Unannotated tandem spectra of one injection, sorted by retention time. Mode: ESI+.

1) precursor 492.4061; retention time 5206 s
n	Product m/z	Rel. Int.
1	475.3701	362
2	474.3624	717
3	456.5229	108
4	447.4184	999
5	435.3957	104
6	434.2882	149
7	433.3113	190
8	432.0961	347
9	407.1638	133
10	393.1064	117

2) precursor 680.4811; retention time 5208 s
n	Product m/z	Rel. Int.
1	663.5714	583
2	662.5302	999
3	644.4514	124
4	636.6202	109
5	624.5161	243
6	623.2447	161
7	621.2997	133
8	620.5681	485
9	609.0345	104
10	546.5477	108

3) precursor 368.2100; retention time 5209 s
n	Product m/z	Rel. Int.
1	351.4066	231
2	350.2302	998
3	324.2682	102
4	310.3334	109
5	309.1685	138
6	308.2108	333
7	294.3088	100
8	283.2101	94
9	281.2848	95
10	132.0988	999

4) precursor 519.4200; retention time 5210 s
n	Product m/z	Rel. Int.
1	503.3378	239
2	502.3687	207
3	501.4293	999
4	483.3171	127
5	475.4218	135
6	461.4188	191
7	460.5119	143
8	459.0251	319
9	445.3104	141
10	281.1314	128

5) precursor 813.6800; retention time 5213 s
n	Product m/z	Rel. Int.
1	795.9827	698
2	782.0583	95
3	755.6569	104
4	754.7224	106
5	753.7559	146
6	728.7220	164
7	726.8486	195
8	606.6943	127
9	208.0487	145
10	184.0617	999

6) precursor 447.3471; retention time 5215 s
n	Product m/z	Rel. Int.
1	431.2736	49
2	429.3444	24
3	387.2833	38
4	307.2024	268
5	289.9710	19
6	289.1469	999
7	287.7859	32
8	149.0479	49
9	141.0809	506
10	85.0782	164

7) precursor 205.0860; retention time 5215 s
n	Product m/z	Rel. Int.
1	188.1803	291
2	186.1987	53
3	164.0321	41
4	163.1707	576
5	161.1738	268
6	149.0755	999
7	145.0122	173
8	130.1466	253
9	121.1525	159
10	117.1423	40

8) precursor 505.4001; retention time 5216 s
n	Product m/z	Rel. Int.
1	496.9299	123
2	489.2863	92
3	488.3965	232
4	487.4367	999
5	469.4154	89
6	462.2603	103
7	461.2643	157
8	446.1573	106
9	445.3000	373
10	417.2823	181

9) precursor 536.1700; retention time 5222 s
n	Product m/z	Rel. Int.
1	476.8712	526
2	417.8579	238
3	415.0373	551
4	359.0290	144
5	344.9769	129
6	320.9198	98
7	299.0623	999
8	281.0517	495
9	167.0559	131
10	149.0452	393

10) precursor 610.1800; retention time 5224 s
n	Product m/z	Rel. Int.
1	593.3970	49
2	592.6823	41
3	591.7692	67
4	577.1066	61
5	371.0510	54
6	355.8591	17
7	355.0509	999
8	281.0155	43
9	266.9919	19
10	221.0702	47

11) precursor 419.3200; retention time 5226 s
n	Product m/z	Rel. Int.
1	394.7183	14
2	378.8503	44
3	377.8411	22
4	360.8391	999
5	359.8388	44
6	271.1147	17
7	149.0234	256
8	137.0579	29
9	117.0699	216
10	91.0548	21

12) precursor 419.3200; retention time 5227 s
n	Product m/z	Rel. Int.
1	402.3086	153
2	401.2313	506
3	361.0929	116
4	359.1773	220
5	345.2696	108
6	297.1945	227
7	293.1785	231
8	275.1542	999
9	149.0291	197
10	127.1313	468

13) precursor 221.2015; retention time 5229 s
n	Product m/z	Rel. Int.
1	204.0437	227
2	203.1118	999
3	193.2147	168
4	179.1775	257
5	177.0736	149
6	165.0450	174
7	163.1008	155
8	161.0854	221
9	137.1301	152
10	118.1494	182

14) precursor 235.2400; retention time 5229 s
n	Product m/z	Rel. Int.
1	217.1957	28
2	207.0806	28
3	193.0206	150
4	179.1072	21
5	175.9852	17
6	156.9996	21
7	132.9630	19
8	132.1388	27
9	118.1229	999
10	105.0338	33

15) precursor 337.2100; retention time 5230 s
n	Product m/z	Rel. Int.
1	337.2127	999
2	319.2559	220
3	249.1438	252
4	179.0280	268
5	149.1324	210
6	123.1170	238
7	109.1014	482
8	104.9928	242
9	97.1026	191
10	95.0857	252

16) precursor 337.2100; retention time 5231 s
n	Product m/z	Rel. Int.
1	320.2961	222
2	319.3472	999
3	295.2083	120
4	293.2482	109
5	291.2169	161
6	279.1762	120
7	278.2572	74
8	277.2043	391
9	263.3247	108
10	252.2884	73

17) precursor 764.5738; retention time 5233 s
n	Product m/z	Rel. Int.
1	755.5811	201
2	747.6685	614
3	746.7014	999
4	732.9998	176
5	706.7255	406
6	705.7815	579
7	704.5942	323
8	679.4681	326
9	676.3088	171
10	476.3246	173

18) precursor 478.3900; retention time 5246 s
n	Product m/z	Rel. Int.
1	460.2372	19
2	437.8628	50
3	419.8527	999
4	418.8560	108
5	360.8388	312
6	322.9148	308
7	304.9040	116
8	281.9131	27
9	263.9028	25
10	167.9932	38

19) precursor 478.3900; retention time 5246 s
n	Product m/z	Rel. Int.
1	461.3242	481
2	460.4439	999
3	442.4033	187
4	421.2357	137
5	420.1037	276
6	419.1709	385
7	418.1290	321
8	393.2688	250
9	375.2460	147
10	360.8402	269

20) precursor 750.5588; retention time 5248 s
n	Product m/z	Rel. Int.
1	733.8289	122
2	732.9098	334
3	707.6687	999
4	691.5372	99
5	690.6129	213
6	665.0499	195
7	663.6217	162
8	652.7444	170
9	626.6254	288
10	387.0893	152

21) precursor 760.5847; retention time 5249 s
n	Product m/z	Rel. Int.
1	743.8125	89
2	742.8328	109
3	505.2024	82
4	504.2922	36
5	431.2282	45
6	283.0688	44
7	282.1543	36
8	281.0611	49
9	184.8622	42
10	184.0122	999

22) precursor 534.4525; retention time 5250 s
n	Product m/z	Rel. Int.
1	492.8819	430
2	475.8741	270
3	474.8722	999
4	433.8717	154
5	415.8618	448
6	347.9226	210
7	322.9162	117
8	306.9206	139
9	300.9086	137
10	288.9096	165

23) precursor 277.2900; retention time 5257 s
n	Product m/z	Rel. Int.
1	260.2459	40
2	259.1352	167
3	235.1113	36
4	232.9821	22
5	231.2347	25
6	221.2114	24
7	217.2767	25
8	203.0918	25
9	146.1500	999
10	132.1242	373

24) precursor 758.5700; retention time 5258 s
n	Product m/z	Rel. Int.
1	741.7159	238
2	740.6931	463
3	504.2092	236
4	503.1536	999
5	430.0961	118
6	429.0896	650
7	355.0989	177
8	341.1324	165
9	281.0344	897
10	184.0097	957

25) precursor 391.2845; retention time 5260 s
n	Product m/z	Rel. Int.
1	374.1588	14
2	373.2173	49
3	331.2235	25
4	315.2394	14
5	279.1472	999
6	261.1744	165
7	167.0145	202
8	148.9727	828
9	113.0798	307
10	71.0853	120

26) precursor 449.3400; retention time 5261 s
n	Product m/z	Rel. Int.
1	432.4929	241
2	431.4458	999
3	390.2102	210
4	389.2231	454
5	309.2850	212
6	291.1399	834
7	290.2292	480
8	289.2226	425
9	142.1306	473
10	141.1082	598

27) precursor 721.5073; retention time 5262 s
n	Product m/z	Rel. Int.
1	704.6904	999
2	703.7646	916
3	702.9993	352
4	661.5972	488
5	636.2849	428
6	606.8755	354
7	597.6382	494
8	595.4661	614
9	580.6019	283
10	184.1406	392

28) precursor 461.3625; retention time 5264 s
n	Product m/z	Rel. Int.
1	444.3128	147
2	443.3643	519
3	403.3331	185
4	321.2374	271
5	307.1841	391
6	303.1432	839
7	289.0852	999
8	155.0937	470
9	141.0192	469
10	99.0782	262

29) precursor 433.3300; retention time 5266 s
n	Product m/z	Rel. Int.
1	322.9154	38
2	320.9192	64
3	241.0838	13
4	212.9475	36
5	210.9503	325
6	208.9533	255
7	154.1213	21
8	149.0229	32
9	123.1171	14
10	98.9843	999

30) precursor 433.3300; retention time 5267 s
n	Product m/z	Rel. Int.
1	416.4106	291
2	415.3969	567
3	373.2111	197
4	322.9413	765
5	320.9801	999
6	293.1488	152
7	289.1672	356
8	275.1386	506
9	141.0134	264
10	127.0446	205

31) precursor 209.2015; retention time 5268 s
n	Product m/z	Rel. Int.
1	191.8622	96
2	191.0508	999
3	182.2115	96
4	173.1707	44
5	167.0349	467
6	166.2066	52
7	153.1657	61
8	151.1662	36
9	149.0536	670
10	113.0375	29

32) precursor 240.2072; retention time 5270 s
n	Product m/z	Rel. Int.
1	223.1312	46
2	222.1721	112
3	198.2128	41
4	182.1823	25
5	181.1568	999
6	180.1404	98
7	164.1323	30
8	141.0903	60
9	114.0553	29
10	100.1051	355

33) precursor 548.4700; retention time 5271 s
n	Product m/z	Rel. Int.
1	531.3992	641
2	530.5150	999
3	505.3202	172
4	504.4371	175
5	490.3994	138
6	489.3220	281
7	488.2980	533
8	475.3215	641
9	417.3055	125
10	305.2274	147

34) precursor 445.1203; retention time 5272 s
n	Product m/z	Rel. Int.
1	429.1266	999
2	428.2819	95
3	427.1802	244
4	401.2073	24
5	387.2099	54
6	385.1995	109
7	384.2965	32
8	360.0515	37
9	341.0932	77
10	333.2414	40

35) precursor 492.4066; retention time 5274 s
n	Product m/z	Rel. Int.
1	475.4238	412
2	474.4413	999
3	457.3709	90
4	450.3052	106
5	447.3641	848
6	446.4735	122
7	434.4043	249
8	433.2334	215
9	432.3020	432
10	407.1796	153

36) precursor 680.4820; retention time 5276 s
n	Product m/z	Rel. Int.
1	663.6089	517
2	662.6321	999
3	661.7570	196
4	645.6525	208
5	624.5098	312
6	622.3893	260
7	620.3766	461
8	596.3079	191
9	595.3594	231
10	593.7795	160

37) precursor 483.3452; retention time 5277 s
n	Product m/z	Rel. Int.
1	474.9577	330
2	466.4173	695
3	465.3277	999
4	447.4146	191
5	441.2151	163
6	439.3181	161
7	425.3592	265
8	424.2680	270
9	423.3622	582
10	343.2602	147

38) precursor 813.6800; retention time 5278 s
n	Product m/z	Rel. Int.
1	796.6954	123
2	795.8759	831
3	754.7565	114
4	753.6957	142
5	728.8093	129
6	726.8431	61
7	628.7592	108
8	606.7684	94
9	207.9293	80
10	184.0674	999

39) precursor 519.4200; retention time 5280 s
n	Product m/z	Rel. Int.
1	503.2636	216
2	502.4944	413
3	501.4821	999
4	491.8231	103
5	477.0714	266
6	475.0450	110
7	461.3775	319
8	460.2549	224
9	459.2474	421
10	417.4860	111

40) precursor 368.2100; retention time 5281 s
n	Product m/z	Rel. Int.
1	351.1937	324
2	350.2470	835
3	326.3167	197
4	324.0878	94
5	308.1809	248
6	292.2049	97
7	283.0894	100
8	266.2415	84
9	255.1368	96
10	132.0308	999

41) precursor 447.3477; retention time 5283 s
n	Product m/z	Rel. Int.
1	431.2909	55
2	429.5277	34
3	307.2386	300
4	289.7823	26
5	289.1166	999
6	287.1456	28
7	149.0505	40
8	141.0585	653
9	99.0928	149
10	85.1045	162

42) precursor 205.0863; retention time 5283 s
n	Product m/z	Rel. Int.
1	177.2065	457
2	172.1087	41
3	164.0854	255
4	149.0951	999
5	147.1199	118
6	130.0946	101
7	121.1138	73
8	111.1151	98
9	88.1230	59

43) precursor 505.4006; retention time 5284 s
n	Product m/z	Rel. Int.
1	497.2345	467
2	487.4485	999
3	463.3942	173
4	461.2586	96
5	447.2824	185
6	446.3045	150
7	445.1955	410
8	420.0797	135
9	417.1572	155
10	283.1107	112

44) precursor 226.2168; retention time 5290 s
n	Product m/z	Rel. Int.
1	209.2129	116
2	208.1625	335
3	185.0538	38
4	184.1861	110
5	182.2222	58
6	168.0956	53
7	167.1595	999
8	166.0723	916
9	155.1642	35
10	141.1667	142

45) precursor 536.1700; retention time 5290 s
n	Product m/z	Rel. Int.
1	476.8711	494
2	417.8577	225
3	415.0371	563
4	359.0291	158
5	344.9767	126
6	320.9200	92
7	299.0623	999
8	281.0516	484
9	167.0557	155
10	149.0452	384

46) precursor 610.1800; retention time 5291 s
n	Product m/z	Rel. Int.
1	418.9957	107
2	415.0367	94
3	400.9849	123
4	355.0702	999
5	299.0620	286
6	285.0099	438
7	281.0514	134
8	239.0951	231
9	221.0844	293
10	149.0449	200

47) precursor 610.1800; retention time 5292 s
n	Product m/z	Rel. Int.
1	593.2974	58
2	592.6194	46
3	591.7391	60
4	577.2755	56
5	371.1114	46
6	355.8541	20
7	355.1040	999
8	281.0548	59
9	266.9827	20
10	221.1192	37

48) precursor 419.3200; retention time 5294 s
n	Product m/z	Rel. Int.
1	378.8512	27
2	360.8392	999
3	359.8325	30
4	335.8309	31
5	197.0785	28
6	149.0235	288
7	140.1049	21
8	123.0419	26
9	117.0700	213
10	91.0545	22

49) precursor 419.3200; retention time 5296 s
n	Product m/z	Rel. Int.
1	401.3124	349
2	361.2263	168
3	359.1094	181
4	297.1744	177
5	293.2516	282
6	275.1707	999
7	221.1286	108
8	148.9757	188
9	127.0721	519
10	85.1154	109

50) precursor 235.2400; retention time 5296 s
n	Product m/z	Rel. Int.
1	217.1947	32
2	217.1579	23
3	207.0805	46
4	193.0207	159
5	179.1066	38
6	156.9997	30
7	132.9632	26
8	132.1385	19
9	118.1228	999
10	105.0338	38

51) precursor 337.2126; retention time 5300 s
n	Product m/z	Rel. Int.
1	320.2332	370
2	319.3437	999
3	309.1934	124
4	301.2994	101
5	295.2316	294
6	293.2339	195
7	291.3112	119
8	279.2563	228
9	277.2247	722
10	238.2798	105

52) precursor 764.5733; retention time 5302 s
n	Product m/z	Rel. Int.
1	747.7266	503
2	746.8073	999
3	729.8037	213
4	721.5323	233
5	706.8896	111
6	705.9976	146
7	705.0745	349
8	704.1454	266
9	679.5669	204
10	607.8478	112

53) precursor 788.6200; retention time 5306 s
n	Product m/z	Rel. Int.
1	771.7776	109
2	770.8539	214
3	770.0238	78
4	730.2925	48
5	728.5464	129
6	703.4948	51
7	603.6085	305
8	524.6613	46
9	185.0997	57
10	184.0988	999

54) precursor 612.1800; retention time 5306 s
n	Product m/z	Rel. Int.
1	357.0678	999
2	356.0706	395
3	355.0705	549
4	301.0592	133
5	299.0618	180
6	287.0074	177
7	285.0103	248
8	239.0951	187
9	221.0845	278
10	149.0450	182

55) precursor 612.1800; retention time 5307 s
n	Product m/z	Rel. Int.
1	595.4976	132
2	594.5166	109
3	593.5398	70
4	579.1159	97
5	552.3670	66
6	527.1924	79
7	357.0588	999
8	356.0744	367
9	355.0503	566
10	283.1615	67

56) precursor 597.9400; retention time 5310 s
n	Product m/z	Rel. Int.
1	581.6101	933
2	580.6359	999
3	579.6241	514
4	562.4231	179
5	540.4754	168
6	539.7551	187
7	538.5623	201
8	537.6879	720
9	513.3289	323
10	508.4614	161

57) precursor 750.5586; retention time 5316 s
n	Product m/z	Rel. Int.
1	733.6860	275
2	732.6543	694
3	707.6595	999
4	690.4567	318
5	665.2526	123
6	663.5858	117
7	652.6874	269
8	626.6813	469
9	412.3156	105
10	386.9937	145

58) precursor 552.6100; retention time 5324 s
n	Product m/z	Rel. Int.
1	535.6680	759
2	534.6722	999
3	496.3457	337
4	495.4105	85
5	494.3946	63
6	493.4307	63
7	492.1964	144
8	467.4063	64
9	313.0918	198
10	296.3116	361

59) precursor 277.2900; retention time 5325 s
n	Product m/z	Rel. Int.
1	260.2243	34
2	259.1841	110
3	235.1588	32
4	231.1492	15
5	221.1853	22
6	219.1440	13
7	217.2129	38
8	205.1923	16
9	146.0964	999
10	132.0782	420

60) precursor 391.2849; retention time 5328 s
n	Product m/z	Rel. Int.
1	373.2607	58
2	347.0183	15
3	331.1825	26
4	279.1340	999
5	261.0399	205
6	260.0065	24
7	166.9645	195
8	148.9698	862
9	113.0427	317
10	71.0911	120

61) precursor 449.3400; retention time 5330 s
n	Product m/z	Rel. Int.
1	432.2822	254
2	431.3708	999
3	389.3228	369
4	375.4142	109
5	365.2255	107
6	309.3405	181
7	291.1542	513
8	290.1891	451
9	289.2328	273
10	141.1433	406

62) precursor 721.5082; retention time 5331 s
n	Product m/z	Rel. Int.
1	712.6847	346
2	704.6650	473
3	703.6365	999
4	702.5859	256
5	685.8090	232
6	663.5704	305
7	661.5161	459
8	623.7391	248
9	597.6631	302
10	595.5453	489

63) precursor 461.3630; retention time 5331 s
n	Product m/z	Rel. Int.
1	378.2254	56
2	375.0522	73
3	329.1593	108
4	269.1341	98
5	261.2909	57
6	255.1211	215
7	181.0820	108
8	149.0235	999
9	137.0588	57
10	123.0413	91

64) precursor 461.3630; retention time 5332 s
n	Product m/z	Rel. Int.
1	444.2726	157
2	443.3209	496
3	403.2108	155
4	401.3328	231
5	321.3091	411
6	307.3141	384
7	303.1863	910
8	289.0893	999
9	141.1181	639
10	99.0718	348

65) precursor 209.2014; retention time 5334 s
n	Product m/z	Rel. Int.
1	192.0675	63
2	191.0196	999
3	167.0752	507
4	165.0760	31
5	163.1821	72
6	151.1440	54
7	149.0508	659
8	123.1646	55
9	109.1327	32
10	106.9485	23

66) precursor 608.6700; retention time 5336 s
n	Product m/z	Rel. Int.
1	591.7156	657
2	590.7980	999
3	552.4562	440
4	551.3989	120
5	549.2913	82
6	548.3990	55
7	353.4349	96
8	352.4313	203
9	296.3715	123

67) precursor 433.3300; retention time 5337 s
n	Product m/z	Rel. Int.
1	322.9193	44
2	320.9189	72
3	212.9464	32
4	210.9503	295
5	208.9535	231
6	197.0777	13
7	154.1198	24
8	149.0234	49
9	100.9875	13
10	98.9844	999

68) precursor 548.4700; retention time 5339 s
n	Product m/z	Rel. Int.
1	539.3449	179
2	531.5910	999
3	530.5317	904
4	513.0807	212
5	490.3837	176
6	489.4434	273
7	488.5486	543
8	487.7604	189
9	475.4634	865
10	463.3244	237

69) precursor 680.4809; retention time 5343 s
n	Product m/z	Rel. Int.
1	663.6174	999
2	662.5651	900
3	645.4230	289
4	624.5146	278
5	623.4271	124
6	622.4553	173
7	620.6542	773
8	596.1732	167
9	595.2644	296
10	593.4676	138

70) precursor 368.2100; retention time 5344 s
n	Product m/z	Rel. Int.
1	351.2802	350
2	350.3140	824
3	326.2128	238
4	324.1416	128
5	310.2154	227
6	309.2352	144
7	308.1075	528
8	283.1446	150
9	236.0750	117
10	132.0497	999

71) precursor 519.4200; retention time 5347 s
n	Product m/z	Rel. Int.
1	510.3808	103
2	503.2700	288
3	502.4105	118
4	501.4888	999
5	477.2749	138
6	461.4211	258
7	460.2482	118
8	459.2815	230
9	357.2103	110
10	281.1381	167

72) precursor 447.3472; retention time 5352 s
n	Product m/z	Rel. Int.
1	431.0365	74
2	403.2238	13
3	387.1446	18
4	307.1869	276
5	289.1190	999
6	286.8918	13
7	149.0512	40
8	141.0817	588
9	99.1294	143
10	85.0844	155

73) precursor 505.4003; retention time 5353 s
n	Product m/z	Rel. Int.
1	496.8450	316
2	488.3179	363
3	487.4020	999
4	462.3738	139
5	447.2596	376
6	446.1844	134
7	445.2604	541
8	420.4644	145
9	417.2867	144
10	283.0929	182

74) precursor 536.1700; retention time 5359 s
n	Product m/z	Rel. Int.
1	503.1078	98
2	476.8708	525
3	417.8575	250
4	415.0368	562
5	359.0288	150
6	344.9763	125
7	299.0621	999
8	281.0514	516
9	167.0556	145
10	149.0450	390

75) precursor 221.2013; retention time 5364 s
n	Product m/z	Rel. Int.
1	204.1630	131
2	203.1485	999
3	185.1659	72
4	179.9243	48
5	179.1483	121
6	175.1166	59
7	164.1553	54
8	163.2043	150
9	161.0320	65
10	147.1251	116

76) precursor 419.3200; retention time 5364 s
n	Product m/z	Rel. Int.
1	378.8503	36
2	360.8391	999
3	359.8326	50
4	345.1504	24
5	335.8285	26
6	149.0234	255
7	140.1048	23
8	137.0584	22
9	117.0699	185
10	91.0543	26

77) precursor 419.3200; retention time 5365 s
n	Product m/z	Rel. Int.
1	402.3176	121
2	401.3332	427
3	359.2066	202
4	297.2392	148
5	293.2000	433
6	275.0819	999
7	221.1946	132
8	149.0811	154
9	127.0778	455
10	85.0369	147

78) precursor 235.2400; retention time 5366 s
n	Product m/z	Rel. Int.
1	217.1953	29
2	207.0813	36
3	193.1223	17
4	193.0206	148
5	179.1069	39
6	156.9995	22
7	132.9635	22
8	132.1386	22
9	118.1228	999
10	105.0337	28

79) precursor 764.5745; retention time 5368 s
n	Product m/z	Rel. Int.
1	748.2350	234
2	747.5099	369
3	746.7551	999
4	728.5126	425
5	721.6749	221
6	705.5916	338
7	704.6715	763
8	702.9436	181
9	679.5775	394
10	594.7812	179

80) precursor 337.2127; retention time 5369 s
n	Product m/z	Rel. Int.
1	320.1941	127
2	319.2194	999
3	295.2309	300
4	291.2423	82
5	279.1820	111
6	277.2034	216
7	253.0655	81
8	238.2976	79
9	237.2330	79
10	233.1781	104

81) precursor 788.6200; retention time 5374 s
n	Product m/z	Rel. Int.
1	771.7430	92
2	770.9141	158
3	770.2524	72
4	729.8236	36
5	728.6726	62
6	703.4105	72
7	603.7448	387
8	524.3757	36
9	184.9858	74
10	184.0165	999

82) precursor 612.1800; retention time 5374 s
n	Product m/z	Rel. Int.
1	357.0680	999
2	356.0709	403
3	355.0704	617
4	301.0599	192
5	299.0622	199
6	287.0070	198
7	285.0100	265
8	239.0950	236
9	221.0844	280
10	149.0450	218

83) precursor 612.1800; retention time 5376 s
n	Product m/z	Rel. Int.
1	595.3859	152
2	594.4603	135
3	593.4702	50
4	579.2312	86
5	552.2371	76
6	373.1462	56
7	357.1145	999
8	356.1711	363
9	355.0996	447
10	283.1703	75

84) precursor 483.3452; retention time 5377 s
n	Product m/z	Rel. Int.
1	466.4713	633
2	465.3070	999
3	441.1963	169
4	439.4413	150
5	425.2072	151
6	424.1689	221
7	423.3800	812
8	398.0944	159
9	343.2874	160
10	329.1746	164

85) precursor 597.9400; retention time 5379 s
n	Product m/z	Rel. Int.
1	581.5926	999
2	580.6481	991
3	579.6351	820
4	553.5821	143
5	540.4339	275
6	539.5313	494
7	538.2186	643
8	537.3090	522
9	513.2296	364
10	499.4329	146

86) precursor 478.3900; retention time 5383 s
n	Product m/z	Rel. Int.
1	437.8606	39
2	436.8530	22
3	419.8531	999
4	418.8563	79
5	360.8392	314
6	322.9151	298
7	304.9047	127
8	286.1792	19
9	281.9137	20
10	263.9008	24

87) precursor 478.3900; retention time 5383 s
n	Product m/z	Rel. Int.
1	461.3054	846
2	460.2490	999
3	443.2210	198
4	433.4157	124
5	420.2762	129
6	419.4129	442
7	418.4676	564
8	394.1432	129
9	393.1672	228
10	360.9514	207

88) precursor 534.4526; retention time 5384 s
n	Product m/z	Rel. Int.
1	492.8817	403
2	474.8728	576
3	433.8691	316
4	415.8608	931
5	356.8492	348
6	322.9136	326
7	318.9220	300
8	306.9194	533
9	300.9108	598
10	288.9096	999

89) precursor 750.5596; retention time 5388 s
n	Product m/z	Rel. Int.
1	733.5098	197
2	732.7013	616
3	707.5962	999
4	692.5933	134
5	691.2094	205
6	690.3762	156
7	652.7498	179
8	632.7429	145
9	626.7045	170
10	390.2653	171

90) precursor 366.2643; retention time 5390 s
n	Product m/z	Rel. Int.
1	349.3333	553
2	348.3043	999
3	331.2770	138
4	330.2065	114
5	324.1436	239
6	323.0991	88
7	320.3294	136
8	308.3662	198
9	307.2114	152
10	306.2348	326

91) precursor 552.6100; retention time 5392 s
n	Product m/z	Rel. Int.
1	535.6837	641
2	534.6899	999
3	496.4245	276
4	495.4079	120
5	494.4769	91
6	493.3771	95
7	492.3720	168
8	313.2119	122
9	297.3646	56
10	296.3589	409

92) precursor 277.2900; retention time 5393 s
n	Product m/z	Rel. Int.
1	260.2227	48
2	259.2583	118
3	235.1800	61
4	231.1813	21
5	219.1654	21
6	217.0595	62
7	203.1670	29
8	146.1347	999
9	132.9572	20
10	132.0924	379

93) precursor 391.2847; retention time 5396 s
n	Product m/z	Rel. Int.
1	373.2369	47
2	331.1942	25
3	279.9289	36
4	279.1187	999
5	260.9784	196
6	259.8537	21
7	259.0291	19
8	167.0083	176
9	148.9837	854
10	113.0584	319

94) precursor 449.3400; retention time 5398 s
n	Product m/z	Rel. Int.
1	432.3589	515
2	431.4421	951
3	406.1271	249
4	389.1313	856
5	309.2816	241
6	308.2225	374
7	291.2226	999
8	290.2714	679
9	142.1481	260
10	141.0726	481

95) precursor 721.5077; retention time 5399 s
n	Product m/z	Rel. Int.
1	704.8124	477
2	703.9736	999
3	703.0806	772
4	661.6204	786
5	660.8143	644
6	635.9943	393
7	606.7340	427
8	597.6714	381
9	595.1942	372
10	184.0713	422

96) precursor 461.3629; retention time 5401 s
n	Product m/z	Rel. Int.
1	444.2367	348
2	443.3017	562
3	401.2867	279
4	321.2149	299
5	307.1924	496
6	303.1750	999
7	289.2339	947
8	155.1549	413
9	141.0864	678
10	99.1022	335

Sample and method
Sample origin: Homo sapiens
Instrument: LTQ Orbitrap Velos
Study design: Lipidomics of primary human airway epithelial cells infected with recombinant icMERS-CoV or mock-treated, sampled over a 0 to 48 h time course. The design compares infected with time-matched mock cells to define the host lipid response.
Preparation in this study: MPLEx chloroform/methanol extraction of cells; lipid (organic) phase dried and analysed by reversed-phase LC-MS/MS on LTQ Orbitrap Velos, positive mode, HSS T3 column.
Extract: MPLEx chloroform/methanol, lipid phase
Treatment: icMERS-CoV infection
Method: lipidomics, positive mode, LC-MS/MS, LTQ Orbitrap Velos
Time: 12 h
Material: primary human airway epithelial cells
Title: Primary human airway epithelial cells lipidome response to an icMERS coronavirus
